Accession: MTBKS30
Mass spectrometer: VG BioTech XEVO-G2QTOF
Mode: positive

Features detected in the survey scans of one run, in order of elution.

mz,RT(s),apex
415.231,255,9.5e2
622.269,255,6.0e2
259.082,255,1.0e3
621.363,255,6.4e2
259.079,255,8.4e2
85.028,255,5.9e2
609.283,255,7.5e2
242.118,255,5.7e2
591.280,255,5.9e2
1004.490,255,7.0e2
603.356,255,8.6e2
590.279,255,1.6e3
1006.503,256,1.3e3
654.255,256,7.6e2
423.290,256,6.6e2
622.277,256,6.9e2
610.317,256,5.8e2
219.168,256,6.1e2
596.156,256,6.2e2
441.298,256,1.0e3
622.258,256,5.5e2
167.070,257,1.2e3
594.304,257,6.5e2
590.272,257,7.1e2
185.081,257,2.0e3
139.075,257,1.5e3
254.155,257,1.5e3
590.289,257,6.1e2
371.201,258,1.1e3
371.207,258,9.5e2
236.143,258,9.1e2
594.299,258,6.2e2
485.255,258,7.6e2
528.223,258,5.6e2
609.289,258,8.4e2
457.300,258,6.1e2
562.194,258,2.0e3
620.354,258,9.7e2
583.328,258,7.7e2
371.215,258,5.7e2
421.273,258,1.1e3
601.334,258,1.2e3
526.198,258,1.1e3
439.277,258,6.5e2
606.273,259,2.0e3
485.250,259,5.7e2
406.208,259,5.7e2
457.292,259,1.0e3
781.404,259,7.2e2
611.307,259,6.4e2
609.297,259,7.8e2
253.180,259,8.9e2
590.279,259,8.0e2
607.280,259,7.9e2
110.020,259,5.7e2
593.306,259,8.2e2
601.341,259,1.4e3
439.289,259,6.4e2
235.168,259,5.9e2
219.176,259,9.1e2
209.154,260,7.8e2
527.212,260,7.1e2
620.344,260,6.2e2
466.185,260,9.6e2
235.170,260,6.4e2
298.108,260,6.7e2
624.286,260,1.3e3
457.286,260,6.5e2
467.230,260,5.9e2
595.160,260,5.7e2
177.054,261,1.4e3
585.228,261,1.4e3
586.248,261,9.3e2
583.219,261,6.9e2
459.298,261,6.2e2
565.205,261,5.9e2
151.078,261,6.1e2
593.202,261,8.0e2
187.098,261,6.5e2
151.075,261,6.5e2
191.141,261,7.0e2
441.295,261,6.5e2
422.197,261,5.5e2
449.104,261,8.3e2
451.245,261,6.9e2
187.095,262,8.7e2
583.218,262,5.5e2
586.239,262,1.3e3
219.174,262,1.2e3
487.268,262,1.3e3
449.108,262,1.3e3
583.227,262,5.7e2
526.208,262,1.8e3
593.207,262,1.6e3
564.199,262,7.6e2
133.101,262,7.6e2
344.149,262,7.1e2
237.183,262,5.8e2
213.076,263,1.4e3
191.143,263,1.1e3
